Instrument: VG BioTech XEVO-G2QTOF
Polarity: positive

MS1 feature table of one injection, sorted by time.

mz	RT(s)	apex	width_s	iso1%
111.021	153	4.2e2	1	-
319.128	153	5.3e2	3	-
186.958	154	7.1e2	2	-
158.081	155	8.5e2	5	12
141.958	155	4.0e2	1	-
193.147	155	3.2e2	1	-
392.107	155	7.1e2	1	-
355.110	155	5.9e2	2	-
169.979	155	4.5e2	2	-
128.947	155	3.8e2	1	-
190.097	156	3.7e2	1	-
125.022	156	3.2e2	1	-
128.951	156	6.0e2	3	-
199.059	156	4.3e2	2	-
155.069	157	3.7e2	2	-
188.110	158	7.5e2	3	-
169.976	159	5.3e2	3	11
182.984	159	4.9e2	5	-
335.108	160	8.0e2	1	-
319.134	160	3.5e2	2	-
350.062	160	4.1e2	1	-
110.021	161	3.2e2	1	-
135.102	161	8.0e2	3	-
128.952	161	5.2e2	2	-
319.139	161	5.7e2	2	18
182.987	161	4.7e2	1	-
335.101	161	4.4e2	1	-
342.216	162	3.2e2	1	-
335.121	162	5.4e2	1	-
486.112	162	5.3e2	1	-
128.949	162	3.9e2	0	-
154.993	163	3.7e2	1	-
241.000	163	3.3e2	0	-
161.062	163	7.1e2	2	-
314.098	163	4.0e2	1	-
128.953	163	3.7e2	1	-
356.076	163	3.9e2	2	-
284.993	163	3.4e2	1	-
130.966	163	5.1e2	1	-
434.010	163	4.5e2	1	-
